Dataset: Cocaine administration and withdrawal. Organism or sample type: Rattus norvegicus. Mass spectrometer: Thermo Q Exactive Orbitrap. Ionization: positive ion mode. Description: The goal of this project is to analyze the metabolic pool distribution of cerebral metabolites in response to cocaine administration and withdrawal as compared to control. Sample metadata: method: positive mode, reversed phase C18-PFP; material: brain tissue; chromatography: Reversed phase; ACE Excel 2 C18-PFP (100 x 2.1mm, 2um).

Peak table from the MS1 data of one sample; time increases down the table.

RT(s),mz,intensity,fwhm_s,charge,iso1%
318,421.3,2.8e4,4,-,-
318,426.4,2.6e4,5,-,-
318,191.2,5.7e4,7,-,-
318,690.1,4.8e4,4,-,-
318,358.3,4.1e4,5,-,-
318,464.4,3.2e4,3,-,-
318,204.2,2.8e4,7,-,-
318,173.2,2.7e4,13,-,-
318,192.2,2.4e4,17,-,-
318,365.3,2.4e4,6,-,-
318,167.1,8.1e4,7,-,-
318,691.7,4.2e4,6,-,-
318,619.6,2.9e4,4,-,-
318,621.6,2.6e4,6,-,-
318,664.6,2.6e4,6,-,-
318,670.1,2.5e4,7,-,-
318,225.2,2.4e4,7,-,-
319,345.3,6.9e4,2,-,-
319,104.3,6.1e4,8,-,-
319,402.2,3.8e4,5,-,-
319,168.3,2.9e4,6,-,-
319,287.3,2.8e4,5,-,-
319,268.9,4.2e4,7,-,-
319,264.1,3.6e4,6,-,-
319,357.3,3.3e4,6,-,-
319,239.2,3.2e4,7,-,-
319,853.6,3.1e4,3,-,-
319,88.2,3.0e4,7,-,-
319,310.2,2.9e4,4,-,-
319,371.3,2.8e4,5,-,-
319,387.2,2.7e4,6,-,-
319,391.2,2.7e4,7,-,-
319,390.2,2.6e4,10,-,-
319,219.2,2.6e4,6,-,-
320,289.3,6.9e4,8,-,-
320,274.2,3.9e4,13,-,-
320,348.2,3.1e4,4,-,-
320,474.2,2.8e4,4,-,-
320,489.4,2.7e4,11,-,-
320,329.2,2.6e4,5,-,-
320,404.1,2.4e4,5,-,-
320,528.3,2.4e4,4,-,-
320,718.3,6.7e4,1,-,-
320,273.1,5.0e4,7,-,-
320,401.4,3.3e4,6,-,-
320,903.8,3.3e4,6,-,-
320,227.2,2.8e4,7,-,-
320,603.2,2.7e4,3,-,-
320,567.7,2.7e4,6,-,-
320,469.6,2.7e4,4,-,-
320,667.5,2.6e4,3,-,-
320,425.4,2.4e4,5,-,-
320,622.5,2.4e4,4,-,-
321,550.8,8.8e4,3,-,-
321,551.8,5.9e4,2,1,39
321,252.2,5.4e4,2,-,-
321,664.3,3.4e4,3,-,-
321,256.2,3.1e4,7,-,-
321,881.6,3.1e4,11,1,65
321,129.2,2.9e4,13,-,-
321,221.2,2.4e4,7,-,-
321,653.6,2.4e4,8,-,-
321,662.3,6.4e4,3,1,68
321,316.1,4.3e4,5,-,-
321,352.2,3.6e4,3,-,-
321,396.2,3.2e4,4,-,-
321,611.7,2.9e4,3,-,-
321,613.8,2.9e4,8,-,-
322,295.2,7.9e4,4,-,-
322,309.3,6.5e4,2,-,-
322,312.3,6.3e4,2,-,-
322,689.9,5.5e4,2,-,-
322,638.2,5.2e4,4,-,-
322,609.4,4.8e4,6,-,-
322,293.2,4.6e4,7,-,-
322,620.5,4.1e4,3,-,-
322,287.0,3.8e4,2,-,-
322,663.3,3.6e4,3,-,-
322,665.4,3.4e4,8,-,-
322,308.2,3.4e4,6,-,-
322,286.2,3.0e4,7,-,-
322,477.4,2.8e4,2,-,-
322,556.1,2.7e4,5,-,-
322,911.6,2.7e4,3,-,-
322,541.3,2.7e4,19,-,-
322,388.1,2.6e4,21,-,-
322,640.4,2.6e4,3,-,-
322,907.7,2.6e4,6,-,-
322,476.4,2.6e4,6,-,-
322,554.1,2.5e4,10,-,-
322,585.0,2.5e4,3,-,-
322,463.8,2.5e4,2,-,-
322,505.2,2.4e4,2,-,-
322,355.2,2.4e4,8,-,-
322,405.4,5.4e4,2,1,35
322,400.2,4.2e4,2,-,-
322,356.2,4.0e4,3,-,-
322,610.3,3.9e4,7,-,-
322,639.3,3.7e4,4,-,-
322,576.3,3.2e4,2,-,-
322,581.6,3.0e4,2,-,-
322,444.2,6.4e4,5,-,-
322,532.3,4.2e4,4,-,-
323,522.2,8.6e4,2,-,-
323,563.9,5.9e4,2,-,-
323,565.3,2.8e4,5,-,-
323,803.8,2.6e4,4,-,-
323,907.3,2.4e4,7,-,-
323,236.3,9.9e4,2,-,-
323,244.2,8.9e4,2,-,-
323,245.3,8.2e4,2,-,-
323,497.2,7.8e4,2,-,-
323,471.4,6.5e4,2,1,34
323,464.3,4.9e4,3,-,-
323,460.4,4.6e4,2,1,44
323,549.1,3.5e4,4,-,-
323,675.4,3.2e4,5,-,-
323,470.3,3.2e4,6,-,-
324,535.3,9.8e4,2,1,52
324,254.1,9.4e4,2,-,-
324,534.2,8.0e4,2,-,-
324,95.7,7.1e4,4,-,-
324,255.0,6.6e4,2,-,-
324,514.3,5.2e4,2,-,-
324,228.4,5.2e4,2,-,-
324,246.4,4.5e4,2,-,-
324,342.3,4.2e4,2,-,-
324,550.1,3.9e4,2,-,-
324,253.2,3.7e4,4,-,-
324,491.2,3.5e4,4,-,-
324,517.5,3.4e4,11,-,-
324,564.4,3.0e4,5,-,-
324,508.2,3.0e4,3,-,-
324,540.1,2.6e4,3,-,-
324,548.2,2.5e4,5,-,-
324,614.4,6.9e4,2,-,-
324,518.4,5.4e4,2,-,-
324,498.3,4.8e4,2,-,-
324,266.2,4.0e4,3,-,-
324,537.4,3.4e4,8,-,-
324,519.3,3.2e4,2,-,-
324,477.4,2.8e4,2,-,-
324,882.4,2.4e4,7,-,-
325,378.3,7.9e4,5,-,-
325,200.2,4.0e4,5,-,-
325,579.7,3.8e4,5,-,-
325,639.3,3.5e4,2,-,-
325,287.1,2.8e4,7,-,-
325,624.2,2.6e4,6,-,-
325,701.5,2.5e4,4,-,-
325,946.4,2.4e4,3,-,-
325,373.3,1.1e5,2,1,33
325,167.1,8.5e4,5,-,-
325,90.2,5.2e4,5,-,-
325,114.2,5.1e4,5,-,-
325,302.1,5.0e4,3,-,-
325,191.2,5.0e4,5,-,-
325,367.5,4.5e4,3,-,-
325,525.1,3.8e4,2,-,-
325,379.3,3.4e4,4,-,-
325,881.9,3.0e4,3,-,-
325,772.6,2.6e4,5,-,-
325,649.5,2.5e4,11,-,-
325,239.2,3.5e4,5,-,-
325,351.3,3.1e4,3,-,-
325,328.3,3.0e4,3,-,-
325,602.2,2.8e4,2,-,-
325,631.5,2.7e4,4,-,-
325,597.5,2.4e4,4,-,-
325,473.5,2.4e4,4,-,-
326,301.0,5.3e4,5,-,-
326,474.3,5.1e4,2,1,48
326,516.3,4.3e4,5,-,-
326,317.3,4.3e4,4,-,-
326,684.5,3.5e4,5,1,62
326,187.1,3.4e4,5,-,-
326,268.5,2.9e4,7,-,-
326,612.3,2.8e4,7,-,-
326,321.3,2.7e4,10,-,-
326,645.5,2.7e4,3,-,-
326,903.6,2.6e4,4,-,-
326,427.3,2.6e4,5,-,-
326,285.3,2.4e4,6,-,-
326,195.1,2.4e4,5,-,-
326,186.2,1.1e5,5,-,-
326,640.4,8.1e4,2,-,-
326,316.2,7.1e4,3,-,-
326,896.5,6.1e4,5,-,-
326,323.3,4.1e4,4,-,-
326,315.2,3.2e4,6,-,-
326,871.7,3.1e4,5,-,-
326,412.4,3.0e4,3,-,-
326,418.2,3.0e4,3,-,-
326,810.4,3.0e4,3,-,-
326,349.2,2.7e4,8,-,-
326,901.5,2.6e4,3,-,-
326,430.3,2.6e4,5,-,-
326,762.2,2.5e4,5,-,-
327,639.6,6.6e4,3,-,-
327,722.4,3.8e4,2,-,-
327,723.4,3.3e4,2,-,-
327,766.4,3.2e4,2,-,-
327,654.3,3.0e4,3,-,-
327,767.6,2.8e4,2,-,-
327,674.5,2.8e4,5,-,-
327,630.4,2.7e4,7,-,-
327,544.4,1.1e5,2,1,33
327,678.4,5.4e4,3,1,59
327,635.4,4.4e4,3,-,-
327,683.6,4.2e4,3,-,-
327,586.4,3.8e4,4,-,-
327,587.4,3.5e4,10,-,-
327,682.4,3.1e4,2,-,-
327,920.4,2.6e4,9,1,77
327,546.4,9.0e4,2,1,53
327,590.4,8.5e4,3,1,53
327,459.4,6.5e4,3,-,-
327,634.4,6.4e4,3,-,-
327,595.5,5.9e4,2,1,50
327,551.5,5.8e4,2,1,54
327,515.5,4.2e4,6,-,-
327,414.3,4.0e4,3,-,-
327,278.0,3.7e4,2,-,-
327,366.3,3.2e4,4,-,-
327,543.6,3.0e4,3,-,-
327,410.3,2.7e4,4,-,-
327,499.3,2.5e4,8,-,-
327,487.5,2.4e4,11,-,-
328,458.2,8.1e4,2,-,-
328,463.4,6.5e4,2,1,41
328,419.4,6.4e4,2,1,36
328,415.3,5.1e4,4,-,-
328,689.4,5.0e4,9,-,-
328,429.4,2.6e4,5,-,-
328,513.6,2.5e4,3,-,-
328,601.3,2.4e4,7,-,-
328,500.4,8.1e4,2,1,33
328,274.5,3.9e4,2,-,-
328,443.2,3.1e4,3,-,-
328,904.3,2.7e4,3,-,-
328,822.5,2.7e4,5,-,-
329,511.9,3.7e4,4,1,37
329,288.1,3.1e4,6,-,-
329,864.4,2.7e4,2,-,-
329,605.6,1.0e5,2,-,-
329,569.3,7.8e4,2,1,52
329,566.2,5.2e4,3,-,-
329,273.3,5.1e4,2,-,-
329,511.5,3.7e4,3,1,54
329,290.7,2.9e4,2,-,-
329,882.4,2.5e4,2,-,-
329,280.3,9.7e4,2,-,-
329,607.3,7.5e4,2,-,-
329,282.3,7.0e4,2,-,-
329,469.4,6.4e4,2,-,-
329,567.2,3.8e4,3,-,-
329,621.2,3.3e4,4,-,-
329,573.4,2.4e4,3,-,-
330,536.3,4.4e4,3,-,-
330,320.2,3.6e4,2,-,-
330,823.5,2.4e4,9,-,-
331,492.0,4.0e4,5,-,-
331,362.1,3.6e4,3,-,-
331,473.5,3.1e4,3,-,-
331,306.2,2.5e4,4,-,-
331,661.4,5.8e4,4,-,-
331,299.3,5.7e4,2,-,-
331,294.2,4.7e4,2,-,-
331,546.4,3.1e4,2,-,-
331,689.9,9.8e4,3,-,-
331,922.5,3.3e4,17,-,-
332,680.4,5.6e4,5,-,-
332,728.2,4.1e4,4,-,-
332,914.7,4.1e4,3,-,-
332,311.3,2.9e4,4,-,-
332,329.3,8.4e4,2,-,-
332,333.1,5.5e4,3,-,-
332,641.6,5.0e4,4,-,-
332,335.3,4.2e4,4,-,-
332,457.6,3.2e4,4,-,-
332,535.5,3.1e4,6,-,-
332,467.4,2.7e4,13,-,-
332,436.4,2.5e4,3,-,-
332,520.3,2.5e4,4,-,-
332,872.5,2.4e4,3,-,-
332,794.3,2.4e4,4,1,77
333,425.4,1.1e5,2,1,36
333,186.1,1.1e5,4,-,-
333,679.8,9.4e4,2,-,-
333,167.1,8.9e4,4,-,-
333,664.4,7.0e4,4,-,-
333,663.4,6.0e4,4,-,-
333,454.3,5.8e4,3,-,-
333,419.6,5.7e4,3,-,-
333,451.4,5.4e4,15,-,-
333,518.4,3.8e4,2,-,-
333,635.5,3.5e4,7,-,-
333,468.3,3.4e4,5,-,-
333,424.4,3.2e4,3,-,-
333,604.4,3.1e4,14,-,-
333,722.2,3.1e4,3,-,-
333,537.3,3.0e4,5,-,-
333,514.2,2.8e4,5,-,-
333,512.2,2.8e4,2,-,-
333,196.1,2.7e4,6,-,-
333,432.3,2.7e4,4,-,-
333,901.5,2.5e4,7,-,-
333,826.8,2.5e4,4,-,-
333,887.8,2.5e4,5,-,-
333,561.7,2.4e4,3,-,-
333,493.3,2.4e4,10,-,-
333,146.2,2.4e4,6,-,-
333,339.3,2.4e4,3,-,-
333,470.3,2.4e4,2,-,-
333,332.1,9.7e4,3,-,-
333,395.5,9.2e4,3,-,-
333,191.2,5.5e4,4,-,-
333,292.3,4.6e4,2,-,-
333,385.4,3.6e4,2,-,-
333,714.4,3.6e4,6,-,-
333,341.4,3.5e4,3,-,-
333,456.4,3.4e4,2,-,-
333,315.0,9.3e4,3,-,-
333,330.2,6.2e4,4,-,-
333,463.1,4.9e4,2,-,-
333,331.2,4.8e4,5,-,-
333,474.8,4.0e4,2,-,-
333,714.0,3.9e4,3,-,-
333,881.9,3.6e4,5,-,-
333,447.4,3.4e4,4,-,-
333,872.2,3.2e4,2,-,-
333,269.0,3.2e4,4,-,-
333,685.5,2.9e4,6,-,-
333,754.4,2.9e4,7,-,-
333,686.5,2.7e4,5,-,-
333,368.6,2.4e4,8,-,-
334,681.4,4.6e4,4,-,-
334,780.4,3.1e4,4,-,-
334,650.4,2.7e4,2,-,-
334,308.4,7.2e4,2,-,-
334,316.2,7.1e4,2,-,-
334,615.5,5.2e4,3,-,-
334,678.0,5.1e4,4,-,-
334,657.7,5.0e4,3,1,63
334,679.4,3.9e4,4,-,-
334,443.4,3.9e4,4,-,-
334,736.5,3.5e4,2,-,-
334,583.6,3.2e4,5,-,-
334,442.2,2.9e4,3,-,-
334,358.3,2.4e4,3,-,-
334,588.3,2.4e4,4,-,-
335,959.2,8.2e4,2,-,-
335,641.3,8.1e4,3,-,-
335,317.4,7.1e4,2,-,-
335,359.2,5.2e4,3,-,-
335,639.4,5.1e4,10,-,-
335,355.2,1.1e5,2,-,-
335,730.1,9.8e4,3,-,-
335,638.2,5.6e4,5,-,-
335,729.3,5.1e4,2,-,-
335,356.3,4.4e4,2,-,-
335,677.5,4.4e4,5,-,-
335,357.3,4.3e4,5,-,-
335,318.3,3.6e4,7,-,-
335,371.5,7.0e4,3,-,-
335,300.3,4.8e4,8,-,-
335,449.6,4.2e4,11,-,-
336,405.4,3.1e4,3,-,-
336,610.3,1.1e5,2,-,-
336,279.3,9.6e4,2,-,-
336,611.4,7.7e4,3,-,-
336,333.2,7.5e4,2,-,-
336,295.6,6.9e4,2,-,-
336,612.5,6.1e4,2,-,-
336,697.7,5.2e4,5,-,-
336,871.4,4.9e4,8,-,-
336,613.7,4.1e4,12,-,-
336,603.6,3.8e4,6,-,-
336,882.3,3.4e4,4,-,-
336,364.4,3.0e4,4,-,-
336,334.3,2.9e4,3,-,-
336,906.4,2.8e4,3,-,-
336,406.5,2.7e4,1,-,-
336,581.3,2.6e4,6,-,-
336,701.6,2.5e4,5,-,-
336,338.4,2.5e4,7,-,-
336,887.5,2.4e4,4,-,-
337,96.2,9.3e4,3,-,-
337,165.0,6.7e4,4,-,-
337,434.3,4.3e4,3,-,-
337,193.0,2.9e4,4,-,-
337,723.4,2.4e4,8,-,-
337,311.4,2.4e4,5,-,-
337,186.2,1.2e5,4,-,-
337,360.2,6.1e4,2,-,-
337,114.2,6.1e4,22,-,-
337,665.4,5.5e4,7,-,-
337,234.1,5.2e4,4,-,-
337,640.3,4.9e4,15,-,-
337,271.3,4.1e4,2,-,-
